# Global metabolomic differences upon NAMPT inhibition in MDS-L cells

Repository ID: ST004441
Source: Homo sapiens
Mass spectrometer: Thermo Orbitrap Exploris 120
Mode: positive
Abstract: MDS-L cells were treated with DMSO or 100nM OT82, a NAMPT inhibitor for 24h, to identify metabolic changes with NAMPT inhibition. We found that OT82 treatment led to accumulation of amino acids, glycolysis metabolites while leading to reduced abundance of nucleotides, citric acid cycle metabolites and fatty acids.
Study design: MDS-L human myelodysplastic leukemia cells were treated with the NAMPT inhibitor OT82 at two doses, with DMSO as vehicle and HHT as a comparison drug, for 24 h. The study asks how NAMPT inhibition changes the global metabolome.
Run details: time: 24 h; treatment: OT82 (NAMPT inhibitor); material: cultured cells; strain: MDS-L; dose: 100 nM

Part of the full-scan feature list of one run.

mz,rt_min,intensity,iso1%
876.319,1.95,5.0e5,-
274.274,1.96,6.2e6,17
230.248,1.96,2.9e6,15
183.078,1.96,1.6e6,5
290.269,1.97,1.2e6,14
335.106,1.97,6.9e6,17
160.043,1.97,4.8e6,6
176.071,1.97,3.2e6,11
357.088,1.97,2.8e6,18
288.253,1.97,9.6e5,16
186.222,1.97,9.4e5,12
272.258,1.98,7.9e5,17
367.173,1.98,1.3e6,16
226.180,1.98,2.4e6,14
244.191,1.98,2.1e6,13
266.173,1.98,1.2e6,13
223.988,1.98,5.1e5,-
427.267,1.99,2.0e6,24
773.321,1.99,8.3e5,32
288.290,1.99,6.0e5,19
89.507,2.00,2.6e6,-
279.039,2.02,6.4e5,11
703.575,2.02,2.6e6,-
302.305,2.03,6.8e5,14
760.586,2.04,1.8e6,47
704.579,2.04,1.1e6,-
110.522,2.04,6.4e5,-
331.248,2.04,1.4e6,18
343.295,2.04,1.3e6,21
353.230,2.04,1.2e6,19
365.278,2.04,1.0e6,23
295.227,2.04,6.5e5,17
299.110,2.04,5.3e5,12
427.267,2.05,1.2e6,20
732.555,2.06,9.2e5,-
343.788,2.06,6.4e5,-
110.020,2.08,7.3e6,-
154.990,2.08,1.4e6,-
91.055,2.08,6.2e5,-
304.300,2.08,4.0e8,23
